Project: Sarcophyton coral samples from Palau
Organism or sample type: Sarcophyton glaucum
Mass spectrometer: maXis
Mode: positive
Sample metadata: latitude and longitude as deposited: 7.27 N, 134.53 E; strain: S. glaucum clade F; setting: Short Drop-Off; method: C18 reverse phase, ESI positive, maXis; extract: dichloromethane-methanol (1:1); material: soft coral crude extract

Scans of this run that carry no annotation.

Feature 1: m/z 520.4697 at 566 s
• 119.0563: 79
• 147.0917: 61
• 149.0731: 71
• 237.0946: 80
• 237.1352: 61
• 253.0281: 158
• 280.2512: 107
• 295.1048: 101
• 307.0934: 72
• 309.0914: 245
• 310.0974: 78
• 334.2976: 72
• 365.1585: 264
• 366.1640: 82
• 407.2324: 999
• 408.2382: 269
• 409.2376: 88
• 500.4781: 297
• 501.4774: 128
• 517.3841: 355
• 518.3882: 158
• 518.4858: 172

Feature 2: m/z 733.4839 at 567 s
• 184.0517: 88
• 339.1833: 789
• 340.1852: 218
• 341.1912: 26
• 417.2705: 80
• 449.2541: 27
• 467.2769: 43
• 468.2745: 29
• 673.4739: 27
• 675.4319: 27
• 679.4681: 36
• 704.4982: 69
• 705.5072: 34
• 730.5308: 41
• 731.5119: 60
• 731.5675: 109
• 733.4845: 999

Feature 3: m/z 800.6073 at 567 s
• 104.0763: 193
• 105.0793: 7
• 132.0747: 84
• 178.0870: 24
• 184.0513: 24
• 283.0038: 6
• 472.3592: 13
• 544.3621: 10
• 797.5264: 10
• 798.5299: 9
• 800.6082: 999

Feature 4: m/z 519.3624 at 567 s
• 145.0755: 8
• 147.0926: 9
• 165.0658: 8
• 237.1295: 25
• 253.0259: 16
• 280.2517: 12
• 284.7982: 7
• 295.1033: 36
• 309.0925: 11
• 365.1598: 12
• 407.2322: 229
• 408.2372: 72
• 463.3002: 8
• 500.4803: 25
• 501.4840: 7
• 502.4863: 11
• 517.3834: 233
• 517.4529: 8
• 519.3621: 999

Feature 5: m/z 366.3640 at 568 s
• 83.0159: 387
• 95.0527: 999
• 97.0322: 568
• 107.0544: 490
• 156.1126: 490
• 157.0750: 568
• 184.8687: 769
• 212.1314: 446
• 237.1493: 333
• 284.2812: 397
• 321.1453: 455
• 349.3375: 651
• 366.3622: 920

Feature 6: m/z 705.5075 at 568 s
• 175.0530: 33
• 184.8653: 37
• 189.1426: 31
• 199.0917: 32
• 279.1616: 42
• 320.1338: 41
• 377.2002: 76
• 449.2620: 229
• 450.2616: 41
• 451.2780: 171
• 452.2942: 33
• 631.4351: 43
• 642.4661: 51
• 702.4849: 306
• 703.4935: 999
• 705.5064: 884

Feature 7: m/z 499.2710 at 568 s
• 109.0348: 226
• 110.0376: 37
• 135.0143: 39
• 137.0350: 82
• 153.0303: 119
• 181.0282: 999
• 182.0307: 88
• 184.8655: 83
• 199.0388: 88
• 209.0558: 31
• 284.8014: 76
• 497.2736: 54
• 497.3938: 777
• 499.2713: 180

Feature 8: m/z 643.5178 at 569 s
• 95.0538: 38
• 119.0567: 35
• 126.0033: 32
• 133.0734: 33
• 245.2119: 42
• 256.2483: 50
• 262.2378: 720
• 263.2406: 149
• 264.2502: 40
• 280.2498: 272
• 281.2527: 62
• 334.2995: 40
• 500.4785: 999
• 501.4828: 398
• 502.4893: 100
• 518.4900: 989
• 519.4928: 371
• 520.4989: 101
• 625.5050: 46
• 640.4453: 130
• 640.9476: 83
• 641.4509: 76

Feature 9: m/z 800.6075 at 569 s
• 104.0761: 159
• 105.0800: 12
• 132.0743: 74
• 133.0787: 6
• 178.0845: 15
• 184.0517: 43
• 283.0033: 8
• 472.3595: 10
• 490.3728: 5
• 544.3605: 8
• 629.4622: 6
• 631.4882: 8
• 797.5171: 9
• 798.5701: 7
• 800.6069: 999

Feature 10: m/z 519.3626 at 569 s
• 237.1300: 121
• 407.2339: 166
• 408.2337: 44
• 517.3832: 999
• 519.3627: 743

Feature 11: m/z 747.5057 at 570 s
• 81.0354: 18
• 184.0501: 32
• 311.2481: 24
• 313.2636: 12
• 325.2656: 14
• 359.2442: 16
• 360.2570: 12
• 491.2742: 14
• 493.2758: 90
• 494.2757: 18
• 495.2873: 153
• 496.2887: 28
• 497.2965: 15
• 685.4673: 11
• 687.4877: 31
• 688.4841: 14
• 709.3813: 14
• 744.4977: 46
• 744.5621: 18
• 745.4992: 36
• 745.5816: 17
• 747.5056: 999

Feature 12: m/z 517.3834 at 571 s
• 82.0419: 19
• 123.0134: 36
• 137.0673: 26
• 143.0582: 16
• 165.0669: 27
• 184.8655: 33
• 190.8808: 17
• 195.0788: 19
• 237.1279: 112
• 252.8587: 17
• 253.0323: 20
• 262.2402: 28
• 280.2519: 29
• 309.0926: 36
• 407.2320: 94
• 408.2300: 29
• 475.3411: 21
• 500.4807: 115
• 501.4828: 37
• 515.3585: 27
• 515.4376: 34
• 517.3833: 999

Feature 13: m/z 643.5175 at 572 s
• 119.0573: 34
• 126.0048: 30
• 133.0735: 37
• 245.2095: 53
• 256.2478: 45
• 262.2379: 655
• 263.2416: 152
• 264.2545: 48
• 280.2496: 247
• 281.2511: 51
• 334.3006: 42
• 500.4786: 999
• 501.4821: 406
• 502.4897: 110
• 518.4894: 952
• 519.4927: 362
• 520.5027: 126
• 625.5061: 42
• 640.4472: 55
• 640.9449: 35
• 641.4334: 40

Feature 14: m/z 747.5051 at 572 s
• 145.0226: 5
• 184.0521: 12
• 239.2206: 11
• 241.1806: 5
• 313.2621: 22
• 475.3213: 6
• 491.2585: 62
• 492.2577: 13
• 493.2741: 15
• 494.2743: 6
• 495.2919: 19
• 497.3068: 141
• 498.3091: 28
• 499.3111: 13
• 687.4879: 7
• 744.5870: 5
• 745.5321: 8
• 747.5046: 999

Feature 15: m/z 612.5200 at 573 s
• 84.9938: 136
• 95.0543: 35
• 121.0709: 37
• 133.0757: 29
• 144.0773: 31
• 177.1411: 88
• 184.8656: 24
• 195.1547: 74
• 239.2223: 28
• 257.2366: 30
• 297.1921: 231
• 298.1960: 50
• 355.1743: 64
• 355.2178: 26
• 356.2731: 29
• 390.1812: 85
• 502.3086: 481
• 503.3128: 86
• 609.4210: 87
• 610.4153: 112
• 610.5045: 87
• 612.5197: 999

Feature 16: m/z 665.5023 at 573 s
• 108.0175: 84
• 129.9756: 121
• 137.0318: 65
• 147.9882: 824
• 261.0956: 64
• 300.2737: 90
• 334.2965: 79
• 352.3103: 590
• 353.3180: 110
• 355.2070: 60
• 416.3063: 126
• 538.5172: 259
• 539.5202: 138
• 540.4725: 702
• 541.4758: 295
• 558.4855: 932
• 559.4878: 388
• 560.4927: 119
• 622.0268: 185
• 662.4881: 61
• 663.4775: 118
• 665.5012: 999

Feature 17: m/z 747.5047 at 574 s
• 184.0505: 6
• 239.2190: 10
• 313.2620: 22
• 475.3266: 9
• 491.2577: 71
• 492.2617: 24
• 493.2711: 7
• 495.2953: 7
• 497.3046: 181
• 498.3087: 53
• 499.3118: 8
• 747.5049: 999

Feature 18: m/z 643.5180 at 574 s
• 109.0715: 33
• 256.2471: 49
• 262.2378: 617
• 263.2399: 125
• 264.2537: 51
• 280.2491: 243
• 281.2531: 50
• 334.3002: 38
• 500.4788: 935
• 501.4824: 341
• 502.4911: 99
• 518.4899: 999
• 519.4930: 355
• 520.5011: 132
• 625.5091: 52
• 640.4424: 31
• 641.4334: 39

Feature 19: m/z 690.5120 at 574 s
• 152.0424: 14
• 275.1831: 12
• 374.2948: 118
• 375.2992: 36
• 376.3077: 16
• 438.2951: 350
• 439.2987: 104
• 440.2930: 23
• 625.4488: 11
• 626.5112: 280
• 627.5149: 128
• 628.5175: 25
• 687.4870: 45
• 687.5317: 22
• 688.4830: 27
• 690.5117: 999

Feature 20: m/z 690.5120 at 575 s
• 152.0430: 14
• 275.1823: 19
• 374.2946: 168
• 375.2975: 42
• 376.3076: 18
• 438.2953: 362
• 439.2994: 90
• 440.2941: 21
• 555.4799: 11
• 610.5177: 17
• 626.5115: 300
• 627.5154: 137
• 628.5174: 25
• 687.4813: 29
• 688.4830: 18
• 690.5110: 999

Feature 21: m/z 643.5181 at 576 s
• 109.0706: 35
• 245.2101: 43
• 262.2375: 668
• 263.2414: 130
• 264.2506: 48
• 280.2502: 220
• 281.2523: 39
• 334.2995: 53
• 500.4778: 899
• 501.4826: 349
• 502.4893: 124
• 518.4901: 999
• 519.4933: 367
• 520.5021: 152
• 625.5073: 42
• 640.4511: 31
• 641.4228: 52
• 641.4636: 34

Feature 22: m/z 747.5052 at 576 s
• 184.0529: 28
• 243.0646: 13
• 294.3030: 13
• 313.2565: 22
• 359.2444: 19
• 438.2948: 15
• 491.2556: 77
• 492.2581: 28
• 493.2714: 23
• 495.2920: 13
• 496.2935: 21
• 497.3060: 155
• 498.3117: 26
• 509.1888: 14
• 626.5180: 16
• 687.4935: 22
• 690.5155: 35
• 691.5151: 26
• 744.5173: 21
• 745.5146: 39
• 745.6013: 23
• 747.5048: 999

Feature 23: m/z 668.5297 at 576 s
• 108.0172: 192
• 147.9881: 92
• 334.2995: 57
• 352.3113: 999
• 353.3152: 246
• 398.3017: 31
• 416.3123: 274
• 417.3166: 67
• 540.4733: 86
• 541.4745: 38
• 558.4840: 110
• 559.4874: 63
• 665.4988: 131
• 666.4991: 69

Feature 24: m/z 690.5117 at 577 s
• 137.0325: 22
• 169.9736: 30
• 275.1828: 21
• 327.2218: 18
• 374.2965: 206
• 375.2982: 44
• 376.3076: 18
• 385.2257: 28
• 438.2943: 425
• 439.3000: 69
• 440.2976: 18
• 449.2588: 25
• 450.2644: 21
• 451.2775: 88
• 460.2231: 19
• 566.5516: 17
• 626.5116: 272
• 627.5155: 143
• 628.5207: 36
• 687.4782: 198
• 688.4879: 99
• 690.5118: 999

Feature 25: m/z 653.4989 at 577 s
• 119.0557: 13
• 137.0330: 39
• 163.0502: 11
• 177.0683: 12
• 215.0873: 15
• 276.2565: 19
• 311.2084: 12
• 334.3003: 15
• 339.2444: 10
• 369.1887: 12
• 371.2335: 35
• 397.1896: 19
• 411.2815: 13
• 500.4809: 19
• 514.4886: 45
• 518.4892: 11
• 532.5026: 33
• 650.4621: 11
• 650.5340: 17
• 651.4704: 22
• 651.5417: 19
• 653.4962: 999

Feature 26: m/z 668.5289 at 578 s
• 108.0168: 170
• 129.9757: 97
• 147.9878: 929
• 261.0948: 188
• 352.3099: 831
• 353.3151: 97
• 355.2159: 439
• 356.2181: 129
• 367.1740: 134
• 398.2974: 111
• 416.3097: 283
• 540.4720: 796
• 541.4765: 443
• 542.4919: 127
• 558.4821: 999
• 559.4867: 497
• 609.4479: 489
• 610.4472: 206
• 611.4534: 99
• 622.0324: 153
• 665.4949: 956
• 666.5079: 390

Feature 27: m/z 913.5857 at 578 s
• 184.0515: 14
• 312.2463: 10
• 313.2596: 15
• 314.2618: 8
• 419.2459: 54
• 420.2464: 13
• 517.2722: 228
• 518.2778: 56
• 519.2785: 15
• 535.2845: 20
• 657.3444: 24
• 658.3486: 8
• 659.3657: 70
• 660.3659: 16
• 683.5240: 37
• 684.5265: 42
• 685.5394: 15
• 747.5032: 17
• 751.5438: 13
• 910.5559: 13
• 911.5555: 12
• 913.5900: 999

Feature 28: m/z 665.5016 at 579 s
• 108.0163: 176
• 129.9742: 181
• 137.0326: 72
• 147.9884: 915
• 300.2750: 86
• 311.2820: 123
• 352.3111: 382
• 355.2142: 100
• 416.3153: 104
• 538.5174: 329
• 539.5226: 96
• 540.4753: 919
• 541.4768: 402
• 558.4853: 868
• 559.4884: 287
• 560.4924: 82
• 597.4557: 66
• 609.4460: 101
• 622.0190: 67
• 662.5510: 76
• 663.4536: 139
• 665.4978: 999

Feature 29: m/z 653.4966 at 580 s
• 84.9949: 94
• 149.1056: 47
• 262.2383: 63
• 276.2550: 110
• 327.2209: 55
• 334.3004: 64
• 339.1767: 45
• 340.1832: 48
• 353.2017: 58
• 369.1944: 291
• 370.1978: 98
• 371.2305: 65
• 514.4962: 180
• 518.4942: 65
• 532.5076: 171
• 533.5161: 100
• 595.4189: 62
• 597.4445: 80
• 650.5391: 114
• 651.4530: 155
• 651.5530: 47
• 653.4939: 999

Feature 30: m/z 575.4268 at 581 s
• 93.0369: 6
• 95.0541: 6
• 145.0766: 7
• 149.1053: 8
• 237.1295: 14
• 253.1270: 12
• 295.1754: 105
• 296.1791: 9
• 317.1954: 10
• 318.2094: 6
• 323.1924: 6
• 325.1977: 8
• 533.3755: 19
• 534.3818: 6
• 572.4231: 7
• 572.4722: 5
• 573.4112: 42
• 575.4263: 999

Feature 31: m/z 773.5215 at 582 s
• 184.0520: 18
• 223.0440: 32
• 225.0256: 13
• 281.0380: 21
• 284.9963: 26
• 297.0666: 11
• 299.0484: 36
• 313.2620: 18
• 314.2646: 11
• 341.0099: 14
• 355.0604: 88
• 356.0607: 20
• 359.0182: 34
• 371.0947: 27
• 372.0949: 10
• 429.0823: 23
• 497.3056: 188
• 498.3057: 51
• 499.3076: 19
• 517.2741: 81
• 518.2763: 28
• 773.5217: 999

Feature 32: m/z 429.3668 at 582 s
• 85.0672: 33
• 95.0509: 32
• 135.0540: 40
• 137.0692: 33
• 149.0697: 144
• 163.0522: 30
• 163.0888: 129
• 165.0675: 999
• 166.0714: 76
• 173.0744: 42
• 173.1080: 36
• 175.0912: 46
• 177.0676: 198
• 191.0865: 132
• 201.1085: 52
• 205.1010: 119
• 215.1229: 45
• 219.1191: 65
• 401.3365: 46
• 427.2976: 35
• 429.3687: 105

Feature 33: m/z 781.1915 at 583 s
• 184.0519: 166
• 223.0459: 28
• 262.2388: 47
• 281.0374: 32
• 299.0497: 57
• 301.0473: 32
• 339.1830: 26
• 355.0596: 85
• 356.0618: 54
• 357.0594: 92
• 358.0579: 27
• 360.0190: 36
• 361.0193: 43
• 371.0924: 40
• 373.0894: 29
• 500.4787: 39
• 518.4894: 56
• 713.4966: 55
• 714.5021: 39
• 778.5256: 39
• 779.5258: 36
• 781.1904: 999

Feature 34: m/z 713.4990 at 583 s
• 184.0522: 87
• 213.1092: 6
• 231.1174: 6
• 297.1714: 14
• 329.2003: 12
• 369.1955: 185
• 370.1960: 43
• 371.1989: 6
• 387.2054: 20
• 388.2100: 8
• 429.2180: 98
• 430.2200: 21
• 431.2257: 7
• 449.2597: 8
• 653.4761: 55
• 654.4788: 27
• 710.5366: 14
• 711.5358: 25
• 713.4981: 999

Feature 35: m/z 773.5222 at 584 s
• 184.0515: 68
• 223.0443: 26
• 299.0505: 56
• 355.0616: 62
• 356.0659: 36
• 359.0211: 51
• 369.1898: 27
• 469.3120: 58
• 497.3052: 158
• 498.3102: 61
• 517.2785: 120
• 518.2771: 31
• 518.4895: 33
• 687.4855: 36
• 713.4960: 239
• 714.5063: 106
• 715.5117: 53
• 770.5763: 27
• 771.5061: 46
• 771.5469: 46
• 771.6034: 43
• 773.5216: 999

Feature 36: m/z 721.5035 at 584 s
• 159.0904: 38
• 184.0517: 54
• 184.8647: 36
• 186.0549: 42
• 267.0695: 87
• 297.1718: 62
• 463.2383: 91
• 464.2469: 43
• 465.2572: 202
• 466.2637: 55
• 467.2675: 68
• 469.2679: 68
• 569.4508: 108
• 570.4573: 67
• 571.4661: 126
• 572.4724: 82
• 579.4487: 36
• 661.4770: 45
• 663.4688: 42
• 718.5120: 130
• 719.4813: 376
• 721.5033: 999

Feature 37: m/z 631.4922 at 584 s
• 169.0783: 336
• 171.0934: 196
• 173.0719: 212
• 185.0750: 212
• 185.1117: 178
• 195.0970: 373
• 197.0759: 664
• 213.1079: 849
• 231.1205: 275
• 237.1461: 225
• 253.1438: 192
• 261.1475: 221
• 269.1732: 194
• 279.1609: 888
• 280.1650: 255
• 297.1713: 714
• 298.1756: 188
• 311.1874: 346
• 329.1990: 999
• 347.2126: 419
• 373.2253: 173
• 629.4675: 527

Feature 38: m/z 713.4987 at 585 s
• 184.0516: 17
• 187.0916: 6
• 213.1076: 10
• 297.1715: 9
• 329.2002: 18
• 369.1952: 195
• 370.1988: 45
• 371.2005: 6
• 387.2058: 28
• 429.2185: 97
• 430.2225: 25
• 653.4780: 56
• 654.4806: 29
• 711.5419: 33
• 713.4991: 999

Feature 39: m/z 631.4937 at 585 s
• 169.0771: 306
• 171.0941: 233
• 187.0905: 210
• 195.0969: 518
• 197.0764: 785
• 213.1075: 666
• 223.0934: 188
• 231.1201: 262
• 237.1478: 193
• 253.1432: 402
• 255.1598: 188
• 261.1508: 197
• 279.1610: 596
• 297.1719: 722
• 298.1756: 175
• 311.1886: 320
• 329.2001: 999
• 330.2027: 234
• 347.2122: 272
• 373.2273: 592
• 628.4649: 188
• 629.4730: 885

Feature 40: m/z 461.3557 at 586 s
• 90.9433: 75
• 191.0047: 51
• 223.0474: 48
• 225.0236: 131
• 281.0361: 43
• 458.3805: 43
• 459.2086: 42
• 459.3066: 51
• 459.3490: 56
• 461.3557: 999

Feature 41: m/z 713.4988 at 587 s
• 184.0524: 54
• 213.1109: 14
• 329.1998: 14
• 369.1951: 195
• 370.1972: 32
• 387.2053: 23
• 429.2179: 101
• 430.2238: 24
• 653.4759: 52
• 654.4813: 22
• 711.5407: 397
• 713.4979: 999

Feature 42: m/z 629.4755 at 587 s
• 84.9946: 40
• 169.0760: 35
• 195.0954: 57
• 197.0759: 80
• 213.1086: 46
• 231.1199: 32
• 253.1420: 38
• 279.1591: 83
• 297.1736: 69
• 311.2078: 46
• 315.1837: 32
• 329.2000: 102
• 347.2120: 30
• 371.2111: 171
• 372.2148: 32
• 373.2247: 879
• 374.2304: 240
• 626.4536: 51
• 626.5344: 143
• 627.4594: 180
• 627.5372: 102
• 629.4731: 999

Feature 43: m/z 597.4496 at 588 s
• 131.0560: 39
• 145.0757: 37
• 159.0932: 54
• 171.0965: 56
• 177.0999: 45
• 277.1635: 86
• 313.2642: 216
• 323.1872: 142
• 339.1834: 265
• 339.2806: 85
• 340.1888: 79
• 341.1970: 320
• 342.1962: 99
• 343.2137: 165
• 344.2133: 70
• 577.4196: 43
• 577.5140: 92
• 579.4395: 64
• 594.4202: 102
• 595.3130: 37
• 595.4335: 999
• 597.4479: 666

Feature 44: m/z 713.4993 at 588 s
• 184.0515: 50
• 369.1945: 185
• 370.1967: 48
• 387.2054: 26
• 429.2203: 113
• 430.2224: 19
• 653.4757: 59
• 654.4836: 27
• 711.5398: 595
• 713.4987: 999

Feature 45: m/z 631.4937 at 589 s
• 133.0733: 91
• 169.0774: 95
• 187.0903: 59
• 195.0957: 126
• 197.0764: 127
• 201.1074: 71
• 213.1109: 127
• 237.1521: 62
• 279.1587: 149
• 297.1702: 92
• 329.1998: 164
• 329.2308: 113
• 371.2103: 113
• 372.2147: 307
• 373.2267: 613
• 374.2338: 112
• 409.1761: 55
• 521.3051: 116
• 628.4611: 327
• 628.5223: 140
• 629.4719: 999
• 631.4842: 349

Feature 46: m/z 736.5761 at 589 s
• 137.0368: 102
• 146.9561: 111
• 184.0530: 246
• 196.1459: 124
• 323.2952: 101
• 531.4319: 99
• 533.4883: 98
• 555.4426: 173
• 580.4395: 117
• 598.4810: 999
• 599.4866: 380
• 600.4929: 116
• 674.5679: 562
• 675.5704: 151
• 699.5040: 104
• 701.5320: 102
• 704.5012: 281
• 705.5132: 132
• 706.5029: 122
• 733.4882: 987
• 734.4935: 534
• 734.5168: 597

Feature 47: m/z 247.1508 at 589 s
• 107.0305: 84
• 124.0589: 999
• 125.0607: 53
• 148.0613: 357
• 165.0888: 102
• 189.0938: 56

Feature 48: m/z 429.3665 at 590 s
• 135.0529: 37
• 137.0704: 48
• 149.0701: 93
• 151.0488: 65
• 159.0929: 41
• 163.0883: 173
• 165.0675: 999
• 166.0713: 116
• 167.0473: 110
• 173.1096: 38
• 175.0877: 72
• 177.0695: 152
• 189.0710: 39
• 191.0848: 140
• 193.0652: 33
• 201.1057: 44
• 205.1022: 174
• 219.1187: 56
• 233.1351: 47
• 261.1684: 34
• 429.3667: 147

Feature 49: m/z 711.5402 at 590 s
• 184.0516: 33
• 279.0726: 20
• 333.1972: 20
• 369.1974: 77
• 429.2141: 54
• 451.2756: 65
• 452.2799: 126
• 574.4763: 57
• 707.5247: 51
• 708.5288: 581
• 709.5305: 201
• 711.5413: 999

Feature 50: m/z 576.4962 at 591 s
• 81.0368: 102
• 95.0535: 126
• 109.0702: 180
• 131.0577: 138
• 133.0744: 185
• 145.0744: 79
• 147.0904: 79
• 159.0921: 103
• 243.1944: 225
• 260.2215: 999
• 261.2253: 212
• 263.2231: 96
• 278.2344: 204
• 280.2491: 542
• 281.2524: 105
• 323.1872: 177
• 376.3135: 182
• 377.3156: 88
• 522.4598: 134
• 540.4763: 103
• 573.4470: 102
• 574.4811: 436

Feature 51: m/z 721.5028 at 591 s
• 160.9983: 38
• 315.2180: 91
• 327.2171: 61
• 463.2379: 116
• 464.2411: 47
• 465.2551: 434
• 466.2593: 104
• 483.2594: 50
• 569.4525: 551
• 570.4559: 226
• 571.4669: 999
• 572.4698: 382
• 573.4783: 50
• 701.4790: 50
• 718.4586: 39
• 719.4882: 466
• 721.5025: 974

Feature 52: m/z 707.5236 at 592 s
• 449.2610: 83
• 450.2641: 29
• 451.2759: 231
• 452.2789: 78
• 705.5081: 582
• 707.5237: 999

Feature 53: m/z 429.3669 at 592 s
• 121.0726: 36
• 135.0533: 46
• 137.0350: 44
• 137.0702: 48
• 149.0702: 139
• 159.0916: 37
• 163.0884: 210
• 165.0678: 999
• 166.0696: 93
• 173.0744: 40
• 177.0688: 165
• 187.0889: 46
• 191.0865: 108
• 201.1069: 44
• 203.0860: 40
• 205.1018: 154
• 215.1254: 41
• 219.1198: 98
• 247.1515: 48
• 289.2015: 41
• 427.2963: 47
• 429.3679: 110

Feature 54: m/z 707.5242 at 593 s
• 377.2001: 25
• 449.2612: 75
• 450.2659: 25
• 451.2772: 243
• 452.2809: 71
• 453.2831: 15
• 605.4547: 14
• 633.4493: 26
• 705.5087: 414
• 707.5242: 999

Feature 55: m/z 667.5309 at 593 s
• 109.0716: 88
• 135.0907: 89
• 137.0333: 999
• 138.0367: 98
• 147.9876: 73
• 153.1031: 107
• 163.0519: 70
• 175.0536: 132
• 175.1267: 71
• 177.0686: 219
• 189.0698: 211
• 189.1433: 86
• 191.0858: 79
• 201.0707: 90
• 203.0870: 170
• 215.0872: 79
• 217.1028: 78
• 271.1541: 141
• 325.2045: 130
• 393.2696: 76
• 411.2821: 426
• 412.2857: 130

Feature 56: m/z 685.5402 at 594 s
• 109.0709: 92
• 135.0885: 89
• 137.0330: 999
• 175.0526: 299
• 177.0690: 166
• 189.0690: 163
• 189.1436: 103
• 201.0735: 122
• 201.1461: 84
• 203.0877: 150
• 215.0882: 81
• 271.1541: 162
• 336.3128: 84
• 341.1985: 94
• 409.2673: 151
• 411.2789: 249
• 412.2883: 81
• 432.2484: 131
• 624.4907: 104
• 625.4785: 146
• 683.4732: 186
• 683.5236: 156

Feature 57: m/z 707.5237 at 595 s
• 377.2002: 80
• 449.2595: 180
• 450.2646: 68
• 451.2763: 270
• 452.2777: 98
• 605.4584: 47
• 633.4526: 65
• 634.4579: 36
• 705.5092: 936
• 707.5229: 999

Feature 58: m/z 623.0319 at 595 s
• 289.9297: 47
• 290.9129: 38
• 331.9437: 87
• 351.9497: 57
• 369.1938: 103
• 393.9621: 148
• 395.9571: 40
• 413.9700: 73
• 415.9664: 125
• 455.9822: 136
• 457.9767: 39
• 475.9893: 173
• 477.9845: 289
• 540.0040: 700
• 541.0057: 93
• 558.0157: 238
• 623.0316: 999

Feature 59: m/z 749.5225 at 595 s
• 239.2195: 7
• 309.2336: 6
• 313.2623: 12
• 314.2653: 6
• 467.2700: 9
• 475.3161: 5
• 493.2745: 65
• 494.2791: 22
• 495.2850: 6
• 497.3045: 125
• 498.3067: 48
• 499.3146: 7
• 581.4504: 7
• 687.4948: 7
• 688.5243: 16
• 746.5054: 6
• 746.5527: 6
• 746.6025: 13
• 747.5241: 20
• 747.5964: 8
• 749.5208: 999

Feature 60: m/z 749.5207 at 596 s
• 91.0064: 5
• 239.2200: 9
• 243.0679: 5
• 309.2309: 7
• 313.2623: 24
• 314.2671: 8
• 475.3222: 7
• 493.2727: 75
• 494.2776: 21
• 497.3056: 166
• 498.3081: 46
• 499.3117: 8
• 746.6076: 5
• 747.5165: 6
• 749.5208: 999

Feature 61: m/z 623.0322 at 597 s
• 262.2388: 51
• 289.9287: 50
• 329.9458: 39
• 331.9422: 84
• 351.9512: 67
• 393.9623: 180
• 413.9703: 98
• 415.9648: 100
• 455.9817: 150
• 457.9761: 40
• 475.9905: 205
• 477.9848: 324
• 540.0032: 818
• 541.0060: 79
• 558.0145: 276
• 623.0321: 999

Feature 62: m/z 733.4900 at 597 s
• 193.0640: 30
• 233.0619: 60
• 239.0716: 37
• 251.0786: 38
• 279.0723: 268
• 280.0774: 70
• 297.0849: 141
• 298.0882: 40
• 314.2628: 29
• 353.1515: 46
• 416.3071: 48
• 480.3045: 33
• 561.3425: 52
• 618.4051: 34
• 621.3727: 28
• 668.5201: 57
• 669.5313: 31
• 673.4674: 113
• 674.4736: 43
• 730.5254: 224
• 731.5383: 99
• 733.4888: 999

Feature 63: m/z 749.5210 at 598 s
• 239.2193: 11
• 243.0677: 6
• 309.2294: 7
• 313.2621: 26
• 314.2662: 10
• 475.3214: 8
• 493.2735: 77
• 494.2780: 29
• 497.3051: 185
• 498.3083: 55
• 499.3111: 9
• 747.5132: 7
• 749.5208: 999
